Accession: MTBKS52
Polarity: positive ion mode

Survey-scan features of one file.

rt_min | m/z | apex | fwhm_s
14.09 | 755.328 | 6.0e0 | 3
14.10 | 337.256 | 3.9e1 | 3
14.10 | 138.978 | 1.6e1 | 5
14.10 | 117.965 | 1.5e1 | 5
14.11 | 186.980 | 3.5e1 | 10
14.11 | 114.015 | 1.2e1 | 6
14.11 | 101.967 | 7.1e0 | 5
14.11 | 355.263 | 3.3e1 | 6
14.11 | 156.990 | 1.4e1 | 4
14.12 | 263.228 | 3.4e1 | 5
14.12 | 100.966 | 1.1e1 | 4
14.12 | 896.320 | 1.0e1 | 4
14.12 | 137.967 | 8.4e0 | 3
14.13 | 243.877 | 4.2e1 | 3
14.14 | 101.016 | 9.1e0 | 5
14.14 | 608.560 | 7.1e0 | 4
14.14 | 688.624 | 6.1e0 | 4
14.15 | 113.019 | 3.4e1 | 11
14.15 | 352.311 | 2.0e1 | 4
14.15 | 378.338 | 6.1e0 | 4
14.16 | 158.962 | 2.0e1 | 7
14.16 | 284.899 | 2.3e1 | 6
14.16 | 101.511 | 1.6e1 | 8
14.16 | 634.583 | 8.1e0 | 4
14.17 | 182.960 | 2.8e1 | 4
14.17 | 647.570 | 6.1e0 | 3
14.18 | 590.509 | 6.8e0 | 4
14.19 | 335.135 | 4.6e1 | 4
14.19 | 144.983 | 1.3e1 | 5
14.20 | 245.873 | 2.8e1 | 7
14.20 | 241.879 | 1.7e1 | 7
14.21 | 594.532 | 9.2e0 | 3
14.22 | 286.902 | 1.5e1 | 5
14.22 | 840.440 | 2.4e1 | 5
14.22 | 895.331 | 2.0e1 | 4
14.22 | 138.972 | 9.1e0 | 5
14.23 | 101.077 | 2.4e1 | 11
14.23 | 110.021 | 1.4e1 | 13
14.23 | 114.015 | 1.1e1 | 6
14.24 | 284.906 | 2.1e1 | 3
14.25 | 422.354 | 1.2e1 | 4
14.25 | 638.612 | 9.1e0 | 4
14.26 | 497.276 | 5.1e1 | 4
14.26 | 335.243 | 2.6e1 | 5
14.26 | 728.438 | 2.4e1 | 6
14.26 | 895.343 | 2.4e1 | 3
14.26 | 273.071 | 1.2e1 | 6
14.26 | 244.876 | 9.1e0 | 5
14.26 | 102.133 | 8.1e0 | 3
14.27 | 452.397 | 1.2e1 | 5
14.27 | 101.015 | 1.2e1 | 5
14.27 | 487.310 | 1.1e1 | 5
14.27 | 660.579 | 7.1e0 | 3
14.28 | 113.020 | 3.4e1 | 7
14.28 | 101.510 | 1.5e1 | 2
14.28 | 340.340 | 1.0e1 | 3
14.28 | 715.139 | 7.1e0 | 7
14.30 | 734.388 | 5.7e1 | 4
14.30 | 384.173 | 5.0e1 | 8
14.30 | 839.419 | 3.9e1 | 8
14.30 | 813.318 | 1.9e1 | 3
14.30 | 592.521 | 1.1e1 | 5
14.30 | 117.963 | 9.1e0 | 6
14.30 | 815.334 | 7.1e0 | 4
14.31 | 182.964 | 3.3e1 | 6
14.31 | 385.169 | 2.7e1 | 5
14.31 | 897.351 | 1.6e1 | 7
14.31 | 596.571 | 1.0e1 | 4
14.32 | 443.316 | 1.6e1 | 4
14.32 | 113.970 | 1.2e1 | 6
14.32 | 263.227 | 1.1e1 | 6
14.33 | 140.997 | 5.4e1 | 39
14.33 | 422.369 | 1.5e1 | 5
14.33 | 101.969 | 6.1e0 | 4
14.33 | 243.876 | 5.0e1 | 6
14.33 | 617.367 | 3.6e1 | 5
14.33 | 615.358 | 2.8e1 | 4
14.33 | 355.269 | 1.9e1 | 3
14.33 | 110.025 | 1.7e1 | 4
14.33 | 632.544 | 1.0e1 | 4
14.34 | 599.363 | 4.1e1 | 5
14.34 | 672.391 | 2.0e1 | 4
14.34 | 552.503 | 1.1e1 | 4
14.34 | 114.022 | 9.1e0 | 5
14.34 | 146.973 | 8.9e0 | 4
14.34 | 213.879 | 6.1e0 | 4
14.36 | 840.443 | 2.0e1 | 6
14.36 | 100.956 | 1.4e1 | 7
14.37 | 284.903 | 2.5e1 | 7
14.37 | 576.518 | 8.1e0 | 5
14.38 | 115.969 | 2.9e1 | 9
14.38 | 313.890 | 1.4e1 | 5
14.38 | 101.511 | 1.4e1 | 12
14.38 | 117.967 | 1.5e1 | 3
14.38 | 144.982 | 1.3e1 | 5
14.38 | 591.518 | 7.1e0 | 7
14.39 | 355.263 | 2.2e1 | 5
14.39 | 443.309 | 2.2e1 | 6
14.39 | 841.425 | 1.4e1 | 5
14.39 | 128.953 | 7.1e0 | 6
14.39 | 113.967 | 7.1e0 | 3
14.39 | 733.382 | 6.1e0 | 4
14.40 | 856.450 | 1.2e1 | 10
14.41 | 165.992 | 2.0e1 | 7
14.42 | 223.985 | 2.4e1 | 5
14.42 | 158.969 | 1.7e1 | 5
14.42 | 580.530 | 1.4e1 | 8
14.42 | 114.017 | 1.0e1 | 7
14.43 | 578.533 | 1.4e1 | 7
14.43 | 110.024 | 1.2e1 | 4
14.43 | 509.448 | 7.1e0 | 7
14.44 | 113.018 | 3.8e1 | 22
14.44 | 554.520 | 1.3e1 | 4
14.44 | 284.906 | 2.6e1 | 5
14.44 | 165.985 | 1.3e1 | 5
14.44 | 453.762 | 8.1e0 | 4
14.45 | 863.374 | 8.1e0 | 5
14.45 | 149.020 | 7.8e0 | 3
14.46 | 186.978 | 3.8e1 | 11
14.46 | 620.546 | 1.3e1 | 9
14.46 | 566.520 | 1.3e1 | 5
14.46 | 522.461 | 8.1e0 | 5
14.47 | 839.432 | 4.5e1 | 11
14.47 | 480.421 | 1.3e1 | 7
14.47 | 590.504 | 1.2e1 | 4
14.47 | 125.967 | 9.1e0 | 4
14.48 | 182.966 | 3.3e1 | 7
14.48 | 284.899 | 3.0e1 | 14
14.48 | 594.552 | 1.2e1 | 4
14.48 | 862.426 | 1.1e1 | 5
14.49 | 443.300 | 1.3e1 | 4
14.49 | 144.977 | 1.1e1 | 5
14.49 | 690.649 | 9.1e0 | 5
14.49 | 546.451 | 7.8e0 | 3
14.49 | 582.538 | 1.2e1 | 5
14.49 | 574.490 | 9.1e0 | 4
14.49 | 535.453 | 6.1e0 | 5
14.50 | 143.964 | 5.8e1 | 11
14.50 | 861.409 | 2.2e1 | 8
14.50 | 604.519 | 1.1e1 | 4
14.50 | 623.573 | 8.1e0 | 4
14.50 | 927.167 | 7.1e0 | 6
14.51 | 454.403 | 9.1e0 | 5
14.52 | 110.021 | 1.7e1 | 5
14.52 | 562.490 | 1.3e1 | 4
14.52 | 530.452 | 6.5e0 | 3
14.53 | 141.985 | 4.9e1 | 21
14.53 | 223.980 | 2.2e1 | 5
14.53 | 185.987 | 8.9e0 | 4
14.54 | 506.437 | 1.1e1 | 3
14.55 | 140.997 | 4.6e1 | 6
14.55 | 182.962 | 3.1e1 | 5
14.55 | 620.573 | 1.4e1 | 3
14.55 | 498.467 | 9.8e0 | 4
14.55 | 674.595 | 9.1e0 | 5
14.55 | 313.255 | 7.1e0 | 3
14.55 | 465.231 | 4.6e1 | 8
14.55 | 897.327 | 2.4e1 | 3
14.55 | 100.014 | 1.9e1 | 5
14.55 | 568.549 | 1.6e1 | 4
14.55 | 158.960 | 1.5e1 | 6
14.55 | 758.455 | 8.1e0 | 5
14.57 | 141.981 | 4.4e1 | 4
14.57 | 840.419 | 2.8e1 | 7
14.57 | 592.534 | 1.4e1 | 6
14.57 | 858.445 | 6.1e0 | 5
14.58 | 145.957 | 3.1e1 | 25
14.58 | 156.994 | 1.6e1 | 4
14.58 | 649.590 | 6.1e0 | 6
14.59 | 245.877 | 2.8e1 | 5
14.59 | 142.992 | 2.5e1 | 5
14.59 | 622.565 | 1.1e1 | 3
14.59 | 618.560 | 1.1e1 | 5
14.59 | 137.969 | 1.1e1 | 4
14.60 | 115.968 | 2.9e1 | 10
14.60 | 144.987 | 1.4e1 | 6
14.60 | 639.090 | 1.3e1 | 5
14.60 | 862.397 | 1.2e1 | 6
14.60 | 258.894 | 9.1e0 | 5
14.60 | 646.577 | 9.1e0 | 3
14.60 | 156.989 | 9.1e0 | 6
14.60 | 182.185 | 9.1e0 | 7
14.60 | 101.076 | 2.7e1 | 12
14.60 | 642.551 | 1.5e1 | 4
14.60 | 578.521 | 1.4e1 | 2
14.60 | 596.577 | 1.2e1 | 5
14.61 | 223.984 | 2.4e1 | 3
14.61 | 149.024 | 1.3e1 | 3
14.61 | 634.586 | 1.1e1 | 6
14.61 | 452.333 | 9.1e0 | 5
14.61 | 600.526 | 7.7e0 | 6
14.62 | 141.000 | 4.8e1 | 3
14.62 | 110.020 | 9.1e0 | 4
14.63 | 895.343 | 3.3e1 | 23
14.63 | 896.333 | 1.9e1 | 7
14.63 | 662.588 | 1.5e1 | 7
14.63 | 610.560 | 1.5e1 | 4
14.63 | 413.271 | 1.0e1 | 4
14.64 | 839.419 | 5.2e1 | 9
14.64 | 186.982 | 2.9e1 | 6
14.64 | 552.500 | 1.5e1 | 4
14.66 | 534.461 | 1.8e1 | 3
14.66 | 524.479 | 1.2e1 | 5
14.66 | 246.874 | 8.1e0 | 5
14.66 | 312.251 | 6.1e0 | 3
14.66 | 541.151 | 1.5e1 | 3
14.66 | 518.454 | 1.0e1 | 4
14.66 | 124.961 | 9.1e0 | 4
14.66 | 509.416 | 7.1e0 | 4
14.67 | 564.505 | 1.8e1 | 9
14.67 | 291.886 | 1.2e1 | 4
14.67 | 478.401 | 1.1e1 | 5
14.67 | 352.301 | 9.1e0 | 4
14.68 | 149.020 | 8.1e0 | 3
14.69 | 608.563 | 1.9e1 | 5
14.69 | 113.967 | 1.0e1 | 4
14.69 | 271.087 | 9.4e0 | 5
14.70 | 539.155 | 3.3e1 | 7
14.70 | 896.354 | 1.7e1 | 4
14.70 | 622.578 | 1.6e1 | 6
14.70 | 579.535 | 1.4e1 | 3
14.70 | 702.628 | 1.0e1 | 5
14.70 | 635.583 | 8.1e0 | 4
14.71 | 506.438 | 2.3e1 | 4
14.71 | 732.390 | 1.6e1 | 4
14.71 | 140.996 | 4.4e1 | 4
14.71 | 145.956 | 2.8e1 | 4
14.71 | 863.403 | 1.6e1 | 5
14.71 | 102.135 | 8.1e0 | 4
14.72 | 313.263 | 3.6e1 | 5
14.72 | 311.245 | 3.0e1 | 12
14.72 | 241.874 | 1.4e1 | 8
14.72 | 137.967 | 8.1e0 | 6
14.72 | 927.158 | 7.7e0 | 6
14.73 | 165.994 | 1.8e1 | 8
14.73 | 286.890 | 1.8e1 | 4
14.73 | 631.554 | 1.0e1 | 4
14.74 | 115.969 | 2.6e1 | 5
14.74 | 566.515 | 2.1e1 | 5
14.74 | 223.986 | 1.8e1 | 4
14.74 | 646.578 | 1.3e1 | 4
14.74 | 664.646 | 1.3e1 | 3
14.74 | 338.327 | 1.2e1 | 5
14.74 | 501.295 | 9.3e0 | 5
14.74 | 698.622 | 6.1e0 | 4
14.75 | 580.525 | 1.8e1 | 3
14.75 | 496.447 | 1.6e1 | 6
14.75 | 676.610 | 1.3e1 | 4
14.75 | 100.964 | 1.0e1 | 4
14.75 | 572.487 | 7.6e0 | 6
14.76 | 552.496 | 1.8e1 | 4
14.76 | 117.966 | 1.5e1 | 3
14.76 | 661.592 | 1.2e1 | 4
14.76 | 662.599 | 1.1e1 | 4
14.76 | 621.563 | 9.1e0 | 4
14.76 | 284.903 | 2.8e1 | 6
14.76 | 634.578 | 2.0e1 | 3
14.77 | 862.407 | 1.7e1 | 5
14.77 | 639.091 | 1.5e1 | 7
14.77 | 712.619 | 7.1e0 | 4
14.78 | 566.525 | 1.9e1 | 3
14.78 | 241.881 | 1.4e1 | 4
14.78 | 539.474 | 7.1e0 | 6
14.79 | 165.989 | 2.3e1 | 9
14.79 | 510.457 | 2.0e1 | 4
14.79 | 110.023 | 1.5e1 | 8
14.79 | 247.874 | 8.1e0 | 5
14.80 | 114.016 | 1.3e1 | 8
14.80 | 735.440 | 1.0e1 | 3
14.80 | 149.025 | 8.3e0 | 9
14.80 | 101.964 | 6.1e0 | 4
14.80 | 483.230 | 6.1e0 | 6
14.81 | 839.434 | 4.4e1 | 3
14.81 | 526.491 | 1.6e1 | 7
14.82 | 534.467 | 1.5e1 | 5
14.82 | 286.905 | 1.2e1 | 4
14.82 | 1083.788 | 6.1e0 | 4
14.82 | 186.977 | 3.5e1 | 5
14.82 | 144.983 | 2.1e1 | 3
14.83 | 510.463 | 2.8e1 | 4
14.83 | 582.550 | 1.6e1 | 7
14.83 | 158.961 | 1.2e1 | 5
14.83 | 672.611 | 1.2e1 | 4
14.84 | 466.235 | 1.7e1 | 6
14.84 | 692.652 | 9.1e0 | 4
14.85 | 541.158 | 3.8e1 | 7
14.85 | 449.231 | 2.2e1 | 4
14.85 | 883.385 | 1.5e1 | 4
14.85 | 593.538 | 8.1e0 | 4
14.86 | 142.989 | 2.8e1 | 10
14.86 | 536.480 | 2.6e1 | 6
14.86 | 494.439 | 2.1e1 | 3
14.86 | 580.534 | 2.0e1 | 4
14.86 | 147.956 | 1.0e1 | 4
14.87 | 895.340 | 3.6e1 | 8
14.87 | 594.565 | 2.8e1 | 4
14.87 | 576.517 | 2.1e1 | 4
14.87 | 578.521 | 2.1e1 | 9
14.87 | 534.479 | 1.5e1 | 3
14.87 | 560.462 | 1.4e1 | 5
14.87 | 527.202 | 1.2e1 | 5
14.87 | 600.503 | 1.2e1 | 5
14.87 | 102.130 | 1.1e1 | 4
14.88 | 548.482 | 2.4e1 | 5
14.88 | 606.538 | 2.4e1 | 5
14.88 | 270.086 | 2.4e1 | 17
14.88 | 496.452 | 2.4e1 | 3
14.88 | 273.159 | 1.1e1 | 3
14.88 | 736.441 | 7.1e0 | 6
14.88 | 285.908 | 7.1e0 | 4
14.89 | 311.244 | 2.6e1 | 6
14.89 | 146.985 | 9.1e0 | 4
14.90 | 522.481 | 2.0e1 | 3
14.90 | 532.451 | 1.7e1 | 4
14.90 | 597.556 | 1.6e1 | 5
14.91 | 592.533 | 3.1e1 | 15
14.91 | 302.964 | 2.4e1 | 11
14.91 | 482.440 | 2.1e1 | 6
14.91 | 524.482 | 1.9e1 | 5
14.91 | 662.598 | 1.6e1 | 5
14.91 | 691.407 | 1.3e1 | 7
14.91 | 735.432 | 1.1e1 | 5
14.92 | 633.561 | 1.5e1 | 7
14.92 | 672.577 | 1.0e1 | 4
14.93 | 861.391 | 4.2e1 | 3
14.93 | 142.993 | 3.1e1 | 6
14.93 | 676.615 | 1.8e1 | 6
14.93 | 497.446 | 1.2e1 | 5
14.93 | 528.500 | 1.1e1 | 6
14.93 | 569.541 | 7.1e0 | 5
14.93 | 650.595 | 2.5e1 | 4
14.93 | 314.258 | 2.0e1 | 3
14.93 | 621.556 | 1.7e1 | 3
14.93 | 530.416 | 1.5e1 | 4
14.93 | 413.254 | 1.4e1 | 4
14.93 | 101.968 | 1.3e1 | 9
14.93 | 486.468 | 8.2e0 | 3
14.93 | 578.144 | 8.1e0 | 4
14.94 | 602.513 | 2.0e1 | 4
14.94 | 338.324 | 1.4e1 | 6
14.94 | 698.597 | 8.1e0 | 3
14.95 | 564.496 | 2.7e1 | 4
14.95 | 146.977 | 1.7e1 | 4
14.95 | 167.982 | 1.3e1 | 8
14.96 | 861.413 | 3.7e1 | 7
14.96 | 508.239 | 2.9e1 | 8
14.96 | 494.434 | 2.1e1 | 6
14.96 | 124.967 | 1.2e1 | 11
14.96 | 686.583 | 1.2e1 | 4
14.96 | 481.427 | 1.2e1 | 3
14.96 | 716.637 | 8.4e0 | 8
14.97 | 522.467 | 3.1e1 | 5
14.97 | 664.626 | 1.4e1 | 8
14.97 | 603.519 | 1.3e1 | 5
14.98 | 538.493 | 2.6e1 | 6
14.98 | 574.499 | 2.0e1 | 7
14.98 | 590.513 | 1.9e1 | 9
14.98 | 617.528 | 1.3e1 | 5
14.98 | 167.986 | 1.1e1 | 4
14.98 | 465.234 | 5.2e1 | 6
14.98 | 245.877 | 4.4e1 | 9
14.98 | 484.452 | 1.9e1 | 7
14.98 | 630.544 | 1.5e1 | 4
14.98 | 313.891 | 1.3e1 | 5
14.99 | 638.599 | 1.9e1 | 5
14.99 | 506.214 | 1.7e1 | 6
14.99 | 207.014 | 1.3e1 | 8
14.99 | 171.149 | 8.1e0 | 4
14.99 | 857.482 | 6.8e0 | 4
15.00 | 647.391 | 2.1e1 | 9
15.00 | 644.554 | 2.0e1 | 9
15.00 | 648.377 | 1.0e1 | 6
15.01 | 648.589 | 2.9e1 | 12
15.01 | 578.530 | 2.8e1 | 4
15.01 | 520.450 | 2.6e1 | 9
15.01 | 100.964 | 2.3e1 | 8
15.01 | 598.407 | 2.1e1 | 5
15.01 | 512.476 | 2.1e1 | 6
15.01 | 576.508 | 2.1e1 | 4
15.01 | 518.433 | 1.7e1 | 3
15.01 | 413.240 | 1.7e1 | 3
15.01 | 111.974 | 1.6e1 | 2
15.01 | 125.975 | 1.3e1 | 5
15.01 | 456.428 | 1.0e1 | 5
15.01 | 663.622 | 1.0e1 | 3
15.02 | 550.492 | 3.3e1 | 8
15.02 | 634.570 | 3.2e1 | 4
15.02 | 524.484 | 3.2e1 | 3
15.02 | 540.517 | 2.5e1 | 3
15.02 | 606.545 | 2.4e1 | 4
15.02 | 449.246 | 2.4e1 | 4
15.02 | 526.486 | 2.1e1 | 6
15.02 | 183.965 | 1.3e1 | 5
15.03 | 138.978 | 3.4e1 | 6
15.03 | 101.073 | 3.4e1 | 5
15.03 | 542.171 | 1.8e1 | 6
15.03 | 579.525 | 1.7e1 | 5
15.03 | 311.251 | 1.7e1 | 5
15.03 | 492.424 | 1.2e1 | 6
15.03 | 147.952 | 1.0e1 | 5
